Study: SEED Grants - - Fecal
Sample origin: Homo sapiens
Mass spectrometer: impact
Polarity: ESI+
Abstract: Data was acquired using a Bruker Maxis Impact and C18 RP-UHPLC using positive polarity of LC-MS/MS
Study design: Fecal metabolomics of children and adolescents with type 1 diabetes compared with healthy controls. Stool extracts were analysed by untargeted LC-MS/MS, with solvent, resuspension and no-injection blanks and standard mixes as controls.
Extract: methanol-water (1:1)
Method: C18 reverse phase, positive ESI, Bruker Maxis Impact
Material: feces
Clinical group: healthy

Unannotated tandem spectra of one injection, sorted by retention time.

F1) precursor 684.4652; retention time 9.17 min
mz[117.092]=0.009 mz[313.028]=0.009 mz[337.109]=0.010 mz[357.207]=0.010 mz[365.141]=0.009 mz[366.142]=0.017 mz[447.297]=0.009 mz[661.465]=0.043 mz[661.963]=0.025 mz[662.462]=0.017 mz[680.464]=0.014 mz[680.955]=0.160 mz[681.459]=0.167 mz[681.954]=0.071 mz[682.477]=0.042 mz[682.953]=0.016 mz[684.466]=1.000

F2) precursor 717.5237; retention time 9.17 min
mz[115.077]=0.084 mz[117.094]=0.287 mz[157.101]=0.062 mz[157.124]=0.098 mz[175.134]=0.234 mz[176.138]=0.087 mz[233.180]=0.102 mz[313.201]=0.134 mz[331.213]=0.110 mz[389.259]=0.312 mz[445.284]=0.063 mz[447.302]=0.382 mz[448.300]=0.103 mz[487.333]=0.063 mz[505.343]=0.229 mz[506.349]=0.075 mz[563.392]=0.290 mz[599.437]=0.138 mz[600.437]=0.077 mz[621.426]=0.177 mz[679.471]=0.083 mz[680.461]=0.107 mz[680.961]=0.085 mz[684.464]=0.181 mz[684.976]=0.075 mz[714.486]=0.190 mz[714.544]=0.197 mz[715.539]=1.000

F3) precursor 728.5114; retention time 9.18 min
mz[117.093]=0.010 mz[389.255]=0.007 mz[447.298]=0.007 mz[505.343]=0.007 mz[563.384]=0.006 mz[621.430]=0.005 mz[724.982]=0.023 mz[725.485]=0.015 mz[725.988]=0.006 mz[726.499]=0.005 mz[728.511]=1.000

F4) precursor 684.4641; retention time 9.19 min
mz[157.125]=0.012 mz[203.130]=0.009 mz[226.957]=0.008 mz[295.008]=0.011 mz[366.138]=0.010 mz[367.153]=0.012 mz[505.340]=0.009 mz[614.417]=0.008 mz[648.447]=0.011 mz[661.465]=0.051 mz[661.965]=0.023 mz[662.468]=0.019 mz[680.473]=0.010 mz[680.955]=0.156 mz[681.459]=0.126 mz[681.528]=0.033 mz[681.960]=0.047 mz[682.467]=0.043 mz[684.467]=1.000

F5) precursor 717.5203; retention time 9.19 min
mz[99.082]=0.093 mz[115.075]=0.141 mz[117.092]=0.425 mz[157.105]=0.171 mz[157.124]=0.149 mz[175.136]=0.332 mz[233.178]=0.269 mz[313.205]=0.211 mz[331.215]=0.096 mz[371.245]=0.160 mz[389.258]=0.574 mz[447.299]=0.470 mz[448.301]=0.117 mz[505.341]=0.442 mz[506.352]=0.139 mz[563.385]=0.257 mz[564.387]=0.105 mz[621.430]=0.365 mz[622.434]=0.139 mz[679.468]=0.238 mz[680.459]=0.189 mz[680.958]=0.123 mz[681.452]=0.108 mz[684.463]=0.299 mz[684.966]=0.190 mz[714.451]=0.149 mz[714.555]=0.146 mz[715.543]=1.000

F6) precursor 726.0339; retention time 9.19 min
mz[117.091]=0.113 mz[157.105]=0.076 mz[175.134]=0.124 mz[186.127]=0.065 mz[233.178]=0.070 mz[255.165]=0.043 mz[331.214]=0.060 mz[337.110]=0.091 mz[389.215]=0.051 mz[389.259]=0.151 mz[390.253]=0.050 mz[447.298]=0.233 mz[448.302]=0.073 mz[505.343]=0.175 mz[563.385]=0.150 mz[564.382]=0.046 mz[599.439]=0.116 mz[621.429]=0.112 mz[622.341]=0.044 mz[622.431]=0.052 mz[667.341]=0.112 mz[679.472]=0.091 mz[722.499]=0.075 mz[723.403]=0.590 mz[723.474]=0.127 mz[723.510]=0.138 mz[724.409]=0.358 mz[724.482]=1.000

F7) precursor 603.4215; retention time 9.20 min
mz[158.964]=0.030 mz[337.115]=0.029 mz[365.141]=0.076 mz[600.413]=0.074 mz[600.459]=0.094 mz[600.913]=0.073 mz[601.421]=0.344 mz[603.420]=1.000

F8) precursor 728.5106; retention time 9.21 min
mz[337.109]=0.008 mz[389.259]=0.007 mz[447.299]=0.007 mz[505.341]=0.006 mz[724.980]=0.009 mz[725.481]=0.007 mz[728.512]=1.000

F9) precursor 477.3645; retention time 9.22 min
mz[135.004]=0.016 mz[475.314]=0.037 mz[477.363]=1.000

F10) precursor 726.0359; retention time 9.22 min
mz[117.092]=0.348 mz[157.106]=0.177 mz[175.136]=0.258 mz[186.127]=0.255 mz[215.150]=0.111 mz[233.182]=0.150 mz[313.203]=0.124 mz[331.211]=0.128 mz[337.110]=0.862 mz[338.115]=0.184 mz[389.257]=0.295 mz[390.258]=0.099 mz[447.302]=0.432 mz[448.299]=0.100 mz[505.343]=0.317 mz[563.385]=0.282 mz[621.425]=0.192 mz[667.337]=0.149 mz[679.472]=0.236 mz[722.501]=0.119 mz[723.407]=1.000 mz[723.514]=0.270 mz[724.411]=0.436 mz[724.480]=0.945

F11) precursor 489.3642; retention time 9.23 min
mz[233.118]=0.663 mz[234.122]=0.134 mz[235.135]=0.070 mz[240.921]=0.143 mz[280.913]=0.043 mz[308.911]=0.031 mz[330.898]=0.040 mz[361.199]=0.045 mz[411.368]=0.039 mz[486.366]=0.046 mz[487.368]=1.000 mz[487.859]=0.042 mz[489.359]=0.322

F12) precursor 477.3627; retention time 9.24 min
mz[306.141]=0.011 mz[362.204]=0.031 mz[474.354]=0.013 mz[475.321]=0.021 mz[477.363]=1.000

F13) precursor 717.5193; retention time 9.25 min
mz[115.076]=0.156 mz[117.093]=0.521 mz[157.105]=0.245 mz[157.126]=0.183 mz[175.137]=0.307 mz[186.127]=0.174 mz[233.178]=0.137 mz[313.203]=0.217 mz[331.214]=0.307 mz[371.246]=0.145 mz[389.257]=0.448 mz[390.261]=0.235 mz[445.287]=0.182 mz[447.300]=0.519 mz[448.301]=0.180 mz[505.345]=0.423 mz[506.347]=0.142 mz[563.390]=0.266 mz[564.393]=0.185 mz[621.430]=0.287 mz[622.437]=0.105 mz[679.472]=0.283 mz[680.461]=0.101 mz[680.961]=0.097 mz[713.984]=0.160 mz[714.447]=0.102 mz[714.530]=0.178 mz[715.544]=1.000

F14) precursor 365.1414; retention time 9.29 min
mz[90.977]=0.230 mz[158.967]=0.132 mz[184.891]=0.036 mz[226.954]=0.070 mz[243.098]=0.056 mz[300.891]=0.051 mz[365.141]=1.000

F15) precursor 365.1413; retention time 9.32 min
mz[90.978]=0.415 mz[158.966]=0.263 mz[184.890]=0.046 mz[226.952]=0.038 mz[243.101]=0.101 mz[300.887]=0.062 mz[365.142]=1.000

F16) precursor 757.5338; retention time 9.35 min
mz[117.092]=0.006 mz[157.105]=0.006 mz[175.134]=0.006 mz[186.127]=0.009 mz[389.258]=0.008 mz[447.299]=0.006 mz[505.346]=0.005 mz[679.475]=0.005 mz[753.998]=0.008 mz[754.518]=0.018 mz[755.571]=0.024 mz[757.532]=1.000

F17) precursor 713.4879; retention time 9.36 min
mz[226.957]=0.010 mz[330.895]=0.010 mz[339.273]=0.008 mz[389.261]=0.008 mz[398.885]=0.007 mz[414.301]=0.009 mz[563.390]=0.008 mz[621.427]=0.010 mz[623.466]=0.006 mz[677.471]=0.008 mz[679.471]=0.008 mz[690.482]=0.034 mz[690.983]=0.019 mz[691.490]=0.014 mz[691.989]=0.007 mz[709.979]=0.021 mz[710.472]=0.021 mz[710.537]=0.024 mz[710.983]=0.007 mz[711.420]=0.011 mz[711.548]=0.044 mz[711.982]=0.011 mz[713.488]=1.000

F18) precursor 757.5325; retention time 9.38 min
mz[117.092]=0.006 mz[186.126]=0.006 mz[447.299]=0.007 mz[505.342]=0.006 mz[563.381]=0.008 mz[621.422]=0.006 mz[679.470]=0.006 mz[755.579]=0.011 mz[757.532]=1.000

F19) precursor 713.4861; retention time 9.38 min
mz[203.131]=0.012 mz[226.953]=0.008 mz[262.254]=0.034 mz[398.884]=0.009 mz[414.304]=0.015 mz[677.468]=0.014 mz[679.469]=0.012 mz[690.491]=0.032 mz[690.976]=0.015 mz[691.479]=0.018 mz[709.980]=0.029 mz[710.427]=0.040 mz[710.474]=0.045 mz[710.971]=0.011 mz[711.493]=0.034 mz[711.548]=0.092 mz[713.487]=1.000

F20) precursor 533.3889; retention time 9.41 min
mz[249.114]=0.015 mz[513.018]=0.010 mz[530.389]=0.016 mz[531.393]=0.259 mz[533.390]=1.000

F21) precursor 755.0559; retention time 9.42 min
mz[115.075]=0.233 mz[117.092]=0.625 mz[157.106]=0.343 mz[175.136]=0.447 mz[186.128]=0.436 mz[233.178]=0.583 mz[244.172]=0.217 mz[313.203]=0.244 mz[331.215]=0.351 mz[337.109]=0.223 mz[371.248]=0.445 mz[389.256]=0.718 mz[447.300]=0.930 mz[448.307]=0.245 mz[457.321]=0.305 mz[503.326]=0.217 mz[505.342]=1.000 mz[563.383]=0.738 mz[564.390]=0.387 mz[621.426]=0.773 mz[622.428]=0.270 mz[679.472]=0.679 mz[680.475]=0.306 mz[737.515]=0.429 mz[751.528]=0.481 mz[752.539]=0.656 mz[753.497]=0.802

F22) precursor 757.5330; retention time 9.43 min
mz[389.255]=0.006 mz[447.300]=0.006 mz[505.342]=0.006 mz[621.427]=0.005 mz[755.573]=0.007 mz[757.532]=1.000

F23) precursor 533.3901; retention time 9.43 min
mz[219.101]=0.006 mz[226.953]=0.006 mz[249.117]=0.008 mz[512.687]=0.006 mz[530.387]=0.008 mz[531.268]=0.005 mz[531.394]=0.173 mz[533.389]=1.000

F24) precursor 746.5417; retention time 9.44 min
mz[99.082]=0.219 mz[115.077]=0.240 mz[117.092]=0.895 mz[157.104]=0.307 mz[157.125]=0.296 mz[175.135]=0.496 mz[186.126]=0.317 mz[233.177]=0.382 mz[313.204]=0.345 mz[331.211]=0.379 mz[371.244]=0.279 mz[389.256]=0.880 mz[390.262]=0.214 mz[429.285]=0.188 mz[447.297]=1.000 mz[448.304]=0.258 mz[505.341]=0.834 mz[506.344]=0.219 mz[563.387]=0.569 mz[621.428]=0.783 mz[622.428]=0.263 mz[679.471]=0.520 mz[680.469]=0.219 mz[737.511]=0.391 mz[743.005]=0.274 mz[743.511]=0.610 mz[744.537]=0.231 mz[746.543]=0.319

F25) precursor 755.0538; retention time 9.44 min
mz[81.031]=0.195 mz[99.081]=0.204 mz[117.092]=1.000 mz[157.103]=0.310 mz[157.121]=0.300 mz[175.134]=0.618 mz[186.127]=0.529 mz[215.145]=0.227 mz[233.179]=0.318 mz[313.205]=0.362 mz[331.212]=0.310 mz[389.255]=0.870 mz[390.261]=0.292 mz[447.300]=0.886 mz[448.303]=0.238 mz[457.321]=0.434 mz[505.344]=0.729 mz[506.342]=0.288 mz[563.384]=0.689 mz[621.426]=0.536 mz[622.433]=0.267 mz[679.468]=0.594 mz[737.509]=0.311 mz[751.523]=0.540 mz[752.527]=0.521 mz[753.548]=0.813

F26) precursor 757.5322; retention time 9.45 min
mz[117.092]=0.005 mz[389.257]=0.005 mz[447.298]=0.007 mz[505.342]=0.006 mz[563.385]=0.005 mz[755.576]=0.009 mz[757.532]=1.000

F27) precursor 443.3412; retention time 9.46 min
mz[179.071]=0.045 mz[240.923]=0.028 mz[259.039]=0.020 mz[315.102]=0.022 mz[389.177]=0.051 mz[441.324]=0.058 mz[443.341]=1.000

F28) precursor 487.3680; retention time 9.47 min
mz[158.964]=0.029 mz[216.926]=0.036 mz[226.954]=0.031 mz[240.920]=0.068 mz[485.359]=0.218 mz[487.367]=1.000

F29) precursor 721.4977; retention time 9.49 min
mz[101.060]=0.043 mz[158.966]=0.016 mz[211.096]=0.026 mz[226.954]=0.023 mz[227.124]=0.018 mz[242.931]=0.017 mz[437.222]=0.081 mz[438.224]=0.021 mz[490.828]=0.018 mz[511.405]=0.024 mz[533.391]=0.104 mz[534.384]=0.019 mz[558.809]=0.027 mz[717.560]=0.017 mz[718.454]=0.025 mz[718.500]=0.071 mz[718.559]=0.081 mz[719.401]=0.017 mz[719.507]=0.112 mz[719.997]=0.023 mz[721.498]=1.000

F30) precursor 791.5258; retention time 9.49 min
mz[226.956]=0.030 mz[337.109]=0.037 mz[365.141]=0.041 mz[477.377]=0.023 mz[541.839]=0.021 mz[657.467]=0.025 mz[756.525]=0.205 mz[756.967]=0.021 mz[757.032]=0.207 mz[757.392]=0.035 mz[757.532]=1.000 mz[758.035]=0.893 mz[758.535]=0.495 mz[759.039]=0.175 mz[759.519]=0.026 mz[787.551]=0.102 mz[788.057]=0.140 mz[788.557]=0.098 mz[789.023]=0.032 mz[789.065]=0.029 mz[789.138]=0.029 mz[789.437]=0.028 mz[789.539]=0.075 mz[789.572]=0.101 mz[791.538]=0.115
